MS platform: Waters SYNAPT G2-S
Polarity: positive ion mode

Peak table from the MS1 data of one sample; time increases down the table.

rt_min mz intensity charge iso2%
2.19 276.112 6.4e2 - -
2.19 171.114 5.9e2 - -
2.19 326.196 5.6e2 - -
2.19 225.123 5.4e2 - -
2.19 267.080 5.3e2 - -
2.19 181.072 5.0e2 - -
2.19 142.098 4.7e2 - -
2.19 191.107 4.6e2 - -
2.19 163.087 4.5e2 - -
2.19 133.050 4.4e2 - -
2.20 179.117 2.4e3 - -
2.20 190.122 2.4e3 - -
2.20 487.062 2.4e3 1 -
2.20 123.044 1.9e3 - -
2.20 185.070 1.8e3 - -
2.20 125.107 1.7e3 - -
2.20 215.103 1.4e3 - -
2.20 226.143 1.3e3 - -
2.20 187.123 1.3e3 - -
2.20 219.123 1.2e3 - -
2.20 687.199 1.2e3 - -
2.20 242.138 1.1e3 - -
2.20 212.091 1.0e3 - -
2.20 246.023 9.7e2 - -
2.20 200.091 9.5e2 - -
2.20 224.128 9.2e2 - -
2.20 238.092 7.0e2 - -
2.20 211.071 5.8e2 - -
2.20 223.143 5.6e2 - -
2.20 260.081 5.5e2 - -
2.20 162.113 5.4e2 - -
2.20 158.060 5.1e2 - -
2.20 328.211 5.1e2 - -
2.20 230.101 4.9e2 - -
2.20 209.117 4.8e2 - -
2.20 376.222 4.8e2 - -
2.20 230.079 4.8e2 - -
2.20 168.101 4.7e2 - -
2.20 290.123 4.5e2 - -
2.20 132.102 4.4e2 - -
2.22 298.200 2.0e3 1 -
2.22 471.088 2.0e3 1 -
2.22 152.057 1.9e3 - -
2.22 486.502 1.7e3 - -
2.22 209.092 1.1e3 - -
2.22 191.081 1.0e3 - -
2.22 136.075 9.2e2 - -
2.22 197.092 8.2e2 - -
2.22 128.107 7.5e2 - -
2.22 283.109 6.7e2 - -
2.22 191.123 6.7e2 - -
2.22 149.096 6.2e2 - -
2.22 251.113 6.1e2 - -
2.22 221.081 5.9e2 - -
2.22 194.118 5.9e2 - -
2.22 269.111 5.2e2 - -
2.22 312.130 5.1e2 - -
2.22 176.071 5.0e2 - -
2.22 302.141 4.5e2 - -
2.24 271.092 2.5e3 1 -
2.24 162.055 2.4e3 - -
2.24 130.086 1.8e3 - -
2.24 208.071 1.8e3 - -
2.24 122.024 1.5e3 - -
2.24 202.106 1.4e3 - -
2.24 419.132 1.3e3 - -
2.24 308.103 1.3e3 - -
2.24 133.064 1.2e3 - -
2.24 100.075 9.7e2 - -
2.24 335.099 9.3e2 - -
2.24 134.027 8.6e2 - -
2.24 253.154 8.2e2 - -
2.24 131.068 7.9e2 - -
2.24 220.144 7.7e2 - -
2.24 174.091 7.5e2 - -
2.24 185.127 7.4e2 - -
2.24 105.069 6.9e2 - -
2.24 135.030 6.8e2 - -
2.24 239.105 6.8e2 - -
2.24 165.055 6.8e2 - -
2.24 133.075 5.8e2 - -
2.24 249.126 5.4e2 - -
2.24 285.112 5.4e2 - -
2.24 203.109 5.4e2 - -
2.24 221.128 5.3e2 - -
2.25 255.064 1.1e3 - -
2.25 120.044 1.0e3 - -
2.25 110.035 7.3e2 - -
2.25 355.068 6.3e2 - -
2.25 293.148 5.7e2 - -
2.27 378.147 1.2e3 - -
2.27 151.086 8.3e2 - -
2.27 137.060 8.1e2 - -
2.27 116.049 7.4e2 - -
2.27 147.055 7.0e2 - -
2.27 187.180 6.6e2 - -
2.27 115.075 6.5e2 - -
2.27 192.087 4.7e2 - -
2.29 447.089 1.4e3 - -
2.29 116.107 1.1e3 - -
2.29 107.049 1.1e3 - -
2.29 536.163 1.0e3 - -
2.29 420.136 5.5e2 - -
2.29 688.198 5.2e2 - -
2.29 497.119 5.1e2 - -
2.29 163.059 5.1e2 - -
2.31 232.154 1.7e3 - -
2.31 287.145 7.4e2 - -
2.31 281.149 7.3e2 - -
2.31 141.065 7.0e2 - -
2.31 195.076 6.8e2 - -
2.31 231.170 6.6e2 - -
2.31 174.055 6.0e2 - -
2.31 229.098 5.8e2 - -
2.31 283.112 5.5e2 - -
2.31 123.117 4.5e2 - -
2.32 760.217 2.6e3 1 -
2.32 301.138 2.2e3 - -
2.32 836.233 6.2e2 - -
2.32 267.135 5.7e2 - -
2.32 187.108 5.6e2 - -
2.32 281.050 5.6e2 - -
2.32 513.092 4.7e2 - -
2.32 222.112 4.5e2 - -
2.32 208.063 4.5e2 - -
2.34 181.033 9.3e2 - -
2.34 186.057 6.4e2 - -
2.34 255.101 5.0e2 - -
2.34 257.046 4.8e2 - -
2.36 112.075 9.0e2 - -
2.36 394.148 8.8e2 1 -
2.37 612.181 1.5e3 - -
2.37 206.081 1.4e3 - -
2.37 187.071 5.8e2 - -
2.37 356.242 4.7e2 - -
2.37 365.103 4.5e2 - -
2.39 218.139 1.6e3 - -
2.39 233.092 1.4e3 - -
2.39 137.070 1.1e3 - -
2.39 205.097 1.0e3 - -
2.39 154.085 8.2e2 - -
2.39 257.030 8.0e2 - -
2.39 190.135 5.8e2 - -
2.39 147.091 4.4e2 - -
2.41 235.132 6.0e2 - -
2.41 318.094 5.5e2 - -
2.41 178.025 5.3e2 - -
2.43 368.167 7.3e2 - -
2.43 160.054 5.0e2 - -
2.45 791.225 1.7e3 - -
2.45 111.091 1.2e3 - -
2.45 720.715 9.8e2 2 -
2.45 128.070 7.8e2 - -
2.45 300.143 7.7e2 - -
2.45 206.082 5.7e2 - -
2.45 265.155 4.8e2 - -
2.45 185.092 4.5e2 - -
2.47 125.071 1.8e3 - -
2.47 282.133 1.7e3 - -
2.47 799.737 1.4e3 1 -
2.47 712.201 9.2e2 2 -
2.47 190.107 7.1e2 - -
2.47 641.694 6.4e2 2 -
2.47 267.134 6.0e2 - -
2.47 144.138 5.6e2 - -
2.47 133.032 5.0e2 - -
2.47 310.162 4.5e2 - -
2.49 186.075 1.2e3 - -
2.49 368.171 7.5e2 - -
2.49 350.123 7.0e2 - -
2.49 791.725 5.8e2 - -
2.51 633.181 2.1e3 1 -
2.51 761.216 1.2e3 - -
2.51 299.159 5.4e2 - -
2.51 168.066 5.3e2 - -
2.51 190.143 5.1e2 - -
2.52 160.075 2.1e3 - -
2.52 835.237 1.0e3 - -
2.52 536.163 7.5e2 - -
2.52 127.086 6.7e2 - -
2.52 120.081 6.2e2 - -
2.52 160.042 5.0e2 - -
2.54 246.170 5.4e2 - -
2.56 230.138 2.0e3 - -
2.56 212.127 9.3e2 - -
2.56 800.238 8.8e2 - -
2.56 162.091 7.6e2 - -
2.56 441.116 6.5e2 - -
2.56 240.159 5.6e2 - -
2.57 152.070 2.1e3 1 -
2.57 154.097 1.6e3 - -
2.57 239.139 1.4e3 - -
2.57 134.096 1.3e3 - -
2.57 161.136 7.8e2 - -
2.57 208.169 7.4e2 - -
2.57 721.222 4.8e2 - -
2.57 252.141 4.7e2 - -
2.59 172.096 1.4e3 - -
2.59 113.023 1.3e3 - -
2.59 191.118 1.1e3 - -
2.59 178.088 1.0e3 - -
2.59 140.107 7.3e2 - -
2.59 283.124 7.0e2 - -
2.59 762.215 6.8e2 - -
2.59 146.081 6.4e2 - -
2.59 836.242 5.4e2 - -
2.59 179.033 5.3e2 - -
2.59 240.101 4.8e2 - -
2.61 175.123 2.5e3 1 -
2.61 197.007 7.4e2 - -
2.61 110.059 7.1e2 - -
2.61 275.078 6.1e2 - -
2.61 235.107 5.4e2 - -
2.61 170.117 5.1e2 - -
2.61 172.108 4.8e2 - -
2.61 731.704 4.5e2 - -
2.63 808.250 1.7e3 2 -
2.63 179.117 1.5e3 - -
2.63 729.228 1.4e3 - -
2.63 219.112 1.0e3 1 -
2.63 314.091 8.2e2 - -
2.63 164.057 8.2e2 - -
2.63 156.065 7.1e2 - -
2.63 106.028 6.8e2 - -
2.63 145.101 4.8e2 - -
2.63 158.095 4.7e2 - -
2.64 650.207 2.5e3 - -
2.64 186.112 1.6e3 - -
2.64 121.101 4.8e2 - -
2.66 237.123 2.2e3 - -
2.66 192.101 1.8e3 - -
2.66 309.144 9.0e2 - -
2.66 101.059 8.9e2 - -
2.66 163.111 8.2e2 - -
2.66 238.144 7.4e2 - -
2.66 175.071 5.9e2 - -
2.66 459.476 4.7e2 - -
2.68 251.138 1.4e3 - -
2.68 234.148 1.4e3 - -
2.68 233.128 6.9e2 - -
2.68 121.040 6.8e2 - -
2.68 834.754 6.7e2 - -
2.68 339.077 6.6e2 - -
2.68 729.728 6.3e2 - -
2.68 146.097 5.8e2 - -
2.68 641.689 4.8e2 2 -
2.69 183.068 1.6e3 - -
2.69 148.112 1.0e3 - -
2.69 255.133 1.0e3 - -
2.69 355.048 9.3e2 - -
2.69 209.118 8.1e2 - -
2.69 280.136 7.4e2 - -
2.69 178.089 6.4e2 - -
2.69 651.209 5.8e2 - -
2.69 145.028 5.5e2 - -
2.69 261.124 5.1e2 - -
2.69 227.127 4.7e2 - -
2.72 116.046 1.2e3 - -
2.72 165.057 1.1e3 - -
2.72 191.106 7.4e2 - -
2.72 287.090 6.2e2 - -
2.72 135.080 5.2e2 - -
2.74 126.022 1.7e3 - -
2.76 148.133 6.4e2 - -
2.76 181.122 5.8e2 - -
2.77 170.092 2.5e3 - -
2.77 177.054 9.2e2 - -
2.77 471.089 7.8e2 - -
2.77 197.091 7.8e2 - -
2.77 359.122 5.4e2 - -
2.77 206.045 5.0e2 - -
2.77 164.037 5.0e2 - -
2.79 447.090 2.0e3 1 -
2.79 178.054 8.3e2 - -
2.79 133.065 5.1e2 - -
2.81 252.159 2.0e3 1 -
2.81 109.065 1.5e3 - -
2.81 178.052 9.0e2 - -
2.81 177.127 8.7e2 - -
2.81 184.096 8.5e2 - -
2.83 378.146 1.0e3 - -
2.83 551.062 5.9e2 - -
2.84 126.066 2.0e3 - -
2.84 687.199 7.5e2 - -
2.84 448.092 6.1e2 - -
2.84 505.046 4.7e2 - -
2.86 712.064 1.1e3 - -
2.86 179.040 9.9e2 - -
2.86 208.096 9.8e2 - -
2.86 104.107 6.4e2 - -
2.86 108.044 6.2e2 - -
2.88 711.065 9.8e2 - -
2.88 604.054 5.2e2 - -
2.89 821.064 7.4e2 - -
2.89 378.149 7.3e2 - -
2.91 135.055 1.7e3 - -
2.91 126.055 1.7e3 - -
2.91 181.060 1.7e3 - -
2.91 158.060 6.9e2 - -
2.91 180.138 4.7e2 - -
2.93 233.091 2.2e3 - -
2.93 226.143 1.6e3 - -
2.93 285.046 7.8e2 - -
2.93 260.186 4.9e2 - -
2.95 195.112 1.9e3 - -
2.95 553.056 1.2e3 - -
2.95 710.071 4.8e2 - -
2.96 500.053 8.7e2 - -
2.96 555.053 7.1e2 - -
2.96 739.569 5.0e2 - -
2.99 607.058 2.0e3 - -
2.99 391.052 1.8e3 - -
2.99 606.059 1.6e3 - -
2.99 714.061 1.2e3 - -
2.99 551.059 1.1e3 - -
2.99 474.551 7.6e2 - -
2.99 389.055 7.4e2 - -
2.99 819.070 7.4e2 1 -
2.99 140.106 7.4e2 - -
2.99 198.112 6.7e2 - -
2.99 717.057 5.4e2 - -
2.99 740.565 5.4e2 - -
2.99 418.552 5.4e2 - -
2.99 610.054 4.7e2 - -
3.01 497.058 2.4e3 1 -
3.01 393.049 1.6e3 - -
3.01 552.058 1.6e3 - -
3.01 608.056 1.3e3 - -
3.01 216.122 1.0e3 - -
3.01 450.046 9.5e2 - -
3.01 603.063 7.3e2 - -
3.01 556.051 6.7e2 1 -
3.01 579.557 4.9e2 - -
3.03 442.057 1.3e3 - -
3.03 495.060 8.5e2 - -
3.03 283.050 6.4e2 - -
3.03 766.070 5.7e2 - -
3.03 716.060 5.7e2 - -
3.03 419.551 5.4e2 - -
3.03 660.061 4.9e2 - -
3.04 150.077 2.6e3 - -
3.04 605.061 1.9e3 - -
3.04 472.553 1.3e3 - -
3.04 554.054 1.2e3 - -
3.04 473.551 1.2e3 - -
3.04 503.049 1.1e3 - -
3.04 471.554 9.7e2 - -
3.04 177.043 9.2e2 - -
3.04 339.047 8.9e2 - -
3.04 550.060 6.3e2 - -
3.04 730.731 5.9e2 - -
3.04 658.063 5.0e2 - -
3.04 738.566 4.8e2 - -
3.04 365.549 4.5e2 - -
3.06 501.052 2.5e3 - -
3.06 336.052 1.8e3 - -
3.06 470.556 7.1e2 - -
3.06 287.044 6.5e2 - -
3.06 312.546 5.8e2 - -
3.06 311.547 5.6e2 - -
3.06 475.549 4.5e2 - -
3.08 713.064 1.8e3 - -
3.08 821.066 9.8e2 - -
3.08 443.056 4.6e2 - -
3.09 445.053 1.6e3 - -
3.09 342.043 1.2e3 - -
3.09 715.061 1.2e3 - -
3.09 609.054 9.9e2 - -
3.09 395.047 9.6e2 - -
3.09 604.062 8.5e2 - -
3.09 550.063 7.1e2 - -
3.09 835.247 5.7e2 - -
3.09 420.548 4.7e2 - -
3.09 397.043 4.7e2 - -
3.11 687.205 5.5e2 - -
3.11 823.067 5.4e2 - -
3.15 182.048 8.7e2 - -
3.16 196.097 8.8e2 - -
3.16 160.042 7.3e2 - -
3.16 107.086 5.9e2 - -
3.16 182.081 5.8e2 - -
3.16 191.082 4.7e2 - -
3.18 245.113 2.1e3 1 -
3.18 178.053 2.0e3 - -
3.18 147.044 1.6e3 - -
3.18 172.097 1.4e3 - -
3.18 433.111 1.2e3 - -
3.18 269.095 1.1e3 1 -
3.18 177.054 8.2e2 - -
3.18 135.092 7.3e2 - -
3.18 123.055 6.3e2 - -
3.18 114.055 6.2e2 - -
3.18 192.065 5.8e2 - -
3.18 233.128 5.3e2 - -
3.18 122.027 5.3e2 - -
3.18 221.129 5.0e2 - -
3.18 416.263 4.8e2 - -
3.18 223.107 4.8e2 - -
3.18 169.061 4.8e2 - -
3.18 150.055 4.7e2 - -
